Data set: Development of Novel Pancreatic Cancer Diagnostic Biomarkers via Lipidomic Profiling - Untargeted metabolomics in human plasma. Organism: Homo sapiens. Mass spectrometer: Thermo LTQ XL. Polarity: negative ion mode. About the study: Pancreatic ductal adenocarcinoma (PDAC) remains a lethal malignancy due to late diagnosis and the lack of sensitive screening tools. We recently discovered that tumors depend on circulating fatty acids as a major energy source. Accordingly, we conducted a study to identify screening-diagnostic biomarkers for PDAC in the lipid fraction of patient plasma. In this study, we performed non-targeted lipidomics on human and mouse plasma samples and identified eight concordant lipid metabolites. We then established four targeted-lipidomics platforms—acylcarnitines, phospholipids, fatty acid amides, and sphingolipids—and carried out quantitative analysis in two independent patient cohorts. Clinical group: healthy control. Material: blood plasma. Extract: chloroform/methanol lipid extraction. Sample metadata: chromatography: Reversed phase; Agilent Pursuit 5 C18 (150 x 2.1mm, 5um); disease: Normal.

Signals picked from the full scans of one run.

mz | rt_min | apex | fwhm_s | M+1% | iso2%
239.1 | 6.47 | 2.4e4 | 16 | - | -
824.5 | 6.54 | 1.4e5 | 8 | 49 | -
155.0 | 6.54 | 4.9e4 | 20 | - | -
129.0 | 6.54 | 2.7e4 | 11 | - | -
103.0 | 6.54 | 2.6e4 | 10 | - | -
800.5 | 6.62 | 3.8e4 | 6 | - | -
826.6 | 6.63 | 3.5e4 | 6 | - | -
737.5 | 6.69 | 1.4e4 | 6 | - | -
747.6 | 6.71 | 3.3e5 | 8 | 43 | 11
353.3 | 6.72 | 1.2e4 | 3 | - | -
145.7 | 6.76 | 9.5e3 | 13 | - | -
850.6 | 6.82 | 9.6e4 | 9 | 52 | 15
773.6 | 6.89 | 2.2e4 | 7 | - | -
776.5 | 6.90 | 1.8e4 | 5 | - | -
582.5 | 6.94 | 3.3e4 | 7 | - | -
826.6 | 6.96 | 1.3e5 | 6 | 52 | 13
250.1 | 6.96 | 9.1e4 | 34 | 17 | -
163.0 | 6.96 | 1.1e4 | 13 | - | -
243.2 | 7.10 | 9.4e3 | 9 | - | -
802.6 | 7.14 | 1.5e5 | 14 | 48 | 12
103.0 | 7.23 | 4.8e4 | 8 | - | -
129.0 | 7.23 | 3.4e4 | 34 | - | -
138.0 | 7.24 | 2.4e4 | 8 | - | -
828.6 | 7.26 | 6.0e4 | 18 | 49 | -
159.1 | 7.27 | 2.7e4 | 12 | - | -
111.0 | 7.27 | 2.2e4 | 27 | - | -
187.1 | 7.28 | 2.9e4 | 36 | - | -
852.6 | 7.32 | 3.5e4 | 10 | - | -
293.2 | 7.32 | 2.2e4 | 5 | - | -
141.0 | 7.36 | 3.3e4 | 12 | - | -
495.3 | 7.36 | 3.3e4 | 11 | - | -
381.4 | 7.36 | 3.2e4 | 12 | - | -
722.5 | 7.37 | 7.9e4 | 6 | 41 | -
409.4 | 7.37 | 2.8e4 | 11 | - | -
764.5 | 7.37 | 2.2e4 | 3 | - | -
395.4 | 7.40 | 3.0e4 | 12 | - | -
469.3 | 7.43 | 2.9e4 | 9 | - | -
113.0 | 7.44 | 1.7e6 | 9 | 2 | -
748.5 | 7.45 | 4.6e4 | 8 | 47 | -
130.0 | 7.50 | 5.4e4 | 7 | - | -
187.1 | 7.50 | 4.4e4 | 6 | - | -
344.0 | 7.50 | 2.7e4 | 7 | - | -
157.0 | 7.51 | 5.1e4 | 6 | - | -
181.0 | 7.51 | 3.9e4 | 8 | - | -
299.3 | 7.51 | 3.6e4 | 13 | - | -
127.0 | 7.51 | 3.5e4 | 12 | - | -
257.2 | 7.51 | 3.3e4 | 16 | - | -
243.2 | 7.51 | 3.2e4 | 18 | - | -
271.2 | 7.51 | 3.0e4 | 17 | - | -
285.2 | 7.51 | 2.6e4 | 18 | - | -
229.2 | 7.52 | 3.4e4 | 24 | - | -
293.2 | 7.52 | 3.1e4 | 7 | - | -
215.2 | 7.52 | 2.8e4 | 12 | - | -
187.1 | 7.53 | 4.7e4 | 9 | - | -
201.1 | 7.53 | 4.0e4 | 15 | - | -
786.6 | 7.55 | 2.0e4 | 4 | - | -
812.6 | 7.57 | 2.4e4 | 5 | - | -
816.6 | 7.60 | 1.9e4 | 4 | - | -
775.6 | 7.62 | 8.8e4 | 7 | 46 | -
778.6 | 7.69 | 2.5e4 | 5 | - | -
878.6 | 7.70 | 4.0e4 | 8 | 51 | -
163.0 | 7.82 | 9.9e3 | 8 | - | -
804.6 | 7.84 | 1.2e5 | 11 | 45 | 12
111.0 | 7.88 | 2.2e4 | 41 | - | -
243.2 | 7.88 | 1.1e4 | 6 | - | -
103.0 | 7.91 | 5.2e4 | 26 | - | -
854.6 | 7.96 | 6.9e4 | 9 | 52 | -
113.0 | 8.01 | 1.2e5 | 13 | - | -
250.1 | 8.02 | 9.6e4 | 71 | 14 | -
129.0 | 8.02 | 4.3e4 | 42 | - | -
830.6 | 8.06 | 1.1e5 | 19 | 50 | 15
239.1 | 8.23 | 1.8e4 | 45 | - | -
219.0 | 8.32 | 2.0e4 | 12 | - | -
131.1 | 8.33 | 2.6e4 | 47 | - | -
293.2 | 8.33 | 1.6e4 | 7 | - | -
159.1 | 8.34 | 3.7e4 | 45 | - | -
157.0 | 8.34 | 1.9e4 | 7 | - | -
271.2 | 8.36 | 1.8e4 | 15 | - | -
344.0 | 8.36 | 1.7e4 | 9 | - | -
249.0 | 8.37 | 2.3e4 | 7 | - | -
175.0 | 8.38 | 1.8e4 | 4 | - | -
750.5 | 8.42 | 1.6e4 | 3 | - | -
111.0 | 8.48 | 1.7e4 | 7 | - | -
856.6 | 8.49 | 5.9e4 | 12 | 53 | -
129.0 | 8.49 | 2.2e4 | 11 | - | -
138.0 | 8.50 | 2.7e4 | 118 | - | -
239.1 | 8.54 | 1.8e4 | 12 | - | -
219.0 | 8.60 | 1.7e4 | 8 | - | -
173.1 | 8.66 | 9.0e4 | 46 | - | -
344.0 | 8.66 | 1.9e4 | 34 | - | -
249.0 | 8.67 | 5.3e4 | 11 | - | -
145.1 | 8.67 | 4.3e4 | 48 | - | -
103.0 | 8.67 | 3.5e4 | 15 | - | -
243.2 | 8.69 | 2.6e4 | 37 | - | -
157.0 | 8.69 | 2.3e4 | 15 | - | -
175.0 | 8.69 | 1.9e4 | 9 | - | -
187.1 | 8.70 | 5.1e4 | 37 | - | -
229.2 | 8.70 | 3.1e4 | 36 | - | -
271.2 | 8.70 | 2.1e4 | 15 | - | -
257.2 | 8.70 | 2.1e4 | 34 | - | -
293.2 | 8.70 | 1.9e4 | 17 | - | -
181.0 | 8.71 | 6.3e4 | 14 | - | -
201.1 | 8.71 | 3.5e4 | 37 | - | -
215.2 | 8.71 | 2.7e4 | 37 | - | -
113.0 | 8.72 | 4.7e5 | 39 | - | -
130.0 | 8.72 | 2.7e4 | 11 | - | -
219.0 | 8.76 | 1.7e4 | 14 | - | -
803.6 | 8.85 | 8.0e4 | 10 | 46 | -
139.0 | 8.89 | 1.3e4 | 5 | - | -
239.1 | 8.95 | 1.9e4 | 28 | - | -
806.6 | 8.95 | 1.4e4 | 4 | - | -
832.6 | 9.01 | 5.8e4 | 14 | 53 | -
829.6 | 9.01 | 3.7e4 | 22 | 47 | -
129.0 | 9.05 | 2.2e4 | 24 | - | -
111.0 | 9.05 | 2.0e4 | 23 | - | -
163.0 | 9.12 | 1.3e4 | 11 | - | -
855.7 | 9.18 | 4.8e4 | 15 | 53 | -
638.6 | 9.20 | 2.7e4 | 8 | - | -
215.2 | 9.28 | 2.4e4 | 54 | - | -
243.2 | 9.36 | 2.2e4 | 35 | - | -
293.2 | 9.43 | 2.0e4 | 11 | - | -
664.6 | 9.48 | 2.3e4 | 5 | - | -
690.6 | 9.50 | 2.9e4 | 8 | - | -
344.0 | 9.50 | 2.0e4 | 50 | - | -
257.2 | 9.55 | 2.0e4 | 28 | - | -
293.2 | 9.55 | 1.8e4 | 12 | - | -
817.6 | 9.62 | 2.2e4 | 10 | - | -
91.0 | 9.77 | 2.8e4 | 9 | - | -
293.2 | 9.82 | 1.7e4 | 8 | - | -
243.2 | 9.83 | 1.9e4 | 6 | - | -
843.7 | 9.94 | 2.7e4 | 10 | - | -
243.2 | 9.94 | 2.1e4 | 9 | - | -
293.2 | 9.98 | 1.8e4 | 6 | - | -
105.0 | 10.06 | 2.5e4 | 16 | - | -
344.0 | 10.06 | 2.0e4 | 19 | - | -
113.0 | 10.07 | 6.7e5 | 63 | - | -
181.0 | 10.07 | 1.1e5 | 60 | - | -
130.0 | 10.07 | 8.1e4 | 19 | - | -
316.9 | 10.07 | 4.1e4 | 37 | - | -
157.0 | 10.07 | 3.6e4 | 61 | - | -
139.0 | 10.07 | 2.4e4 | 60 | - | -
243.1 | 10.07 | 2.1e4 | 9 | - | -
249.0 | 10.08 | 1.2e5 | 57 | - | -
103.0 | 10.11 | 7.5e4 | 39 | - | -
175.0 | 10.11 | 4.0e4 | 39 | - | -
238.9 | 10.11 | 2.8e4 | 35 | - | -
227.0 | 10.11 | 2.0e4 | 8 | - | -
215.2 | 10.19 | 1.9e4 | 11 | - | -
678.6 | 10.25 | 1.5e4 | 5 | - | -
129.0 | 10.29 | 1.9e4 | 14 | - | -
831.7 | 10.34 | 6.6e4 | 14 | 49 | -
857.7 | 10.35 | 7.6e4 | 21 | 53 | -
115.2 | 10.35 | 1.2e4 | 8 | - | -
91.0 | 10.40 | 3.3e4 | 11 | - | -
111.0 | 10.40 | 2.0e4 | 14 | - | -
163.0 | 10.41 | 1.2e4 | 11 | - | -
139.0 | 10.44 | 1.4e4 | 11 | - | -
131.1 | 10.61 | 2.1e4 | 32 | - | -
243.2 | 10.61 | 1.9e4 | 10 | - | -
138.0 | 10.62 | 2.1e4 | 24 | - | -
215.2 | 10.62 | 1.9e4 | 15 | - | -
257.2 | 10.62 | 1.7e4 | 6 | - | -
666.6 | 10.83 | 7.4e4 | 11 | 49 | -
692.6 | 10.83 | 6.3e4 | 11 | 49 | -
656.6 | 10.83 | 2.7e4 | 8 | - | -
682.6 | 10.87 | 2.7e4 | 7 | - | -
238.9 | 11.04 | 3.4e4 | 31 | - | -
157.0 | 11.04 | 3.3e4 | 318 | - | -
242.9 | 11.09 | 3.0e4 | 24 | - | -
105.0 | 11.19 | 3.1e4 | 35 | - | -
692.6 | 11.22 | 4.0e4 | 12 | - | -
682.6 | 11.22 | 2.2e4 | 6 | - | -
845.7 | 11.36 | 3.5e4 | 15 | - | -
229.2 | 11.36 | 2.7e4 | 48 | - | -
243.2 | 11.56 | 2.0e4 | 11 | - | -
215.2 | 11.63 | 2.2e4 | 27 | - | -
139.0 | 11.63 | 2.2e4 | 36 | - | -
680.6 | 11.83 | 5.1e4 | 12 | 43 | -
670.6 | 11.83 | 4.3e4 | 12 | - | -
316.9 | 11.89 | 6.4e4 | 49 | - | -
242.9 | 11.89 | 3.9e4 | 53 | - | -
147.0 | 12.00 | 2.6e4 | 20 | - | -
103.0 | 12.07 | 1.2e5 | 50 | - | -
130.0 | 12.07 | 1.1e5 | 49 | - | -
238.9 | 12.07 | 5.2e4 | 48 | - | -
105.0 | 12.07 | 3.9e4 | 50 | - | -
170.9 | 12.07 | 2.8e4 | 44 | - | -
306.9 | 12.07 | 2.8e4 | 31 | - | -
139.0 | 12.07 | 2.5e4 | 22 | - | -
243.2 | 12.33 | 2.2e4 | 8 | - | -
187.1 | 12.37 | 4.1e4 | 146 | - | -
138.0 | 12.37 | 2.1e4 | 20 | - | -
243.1 | 12.43 | 2.0e4 | 6 | - | -
859.7 | 12.47 | 5.1e4 | 16 | 50 | -
159.1 | 12.54 | 3.1e4 | 22 | - | -
215.2 | 12.55 | 2.3e4 | 37 | - | -
229.2 | 12.56 | 2.9e4 | 50 | - | -
243.2 | 12.56 | 2.2e4 | 11 | - | -
293.2 | 12.56 | 2.0e4 | 16 | - | -
139.0 | 12.76 | 2.5e4 | 13 | - | -
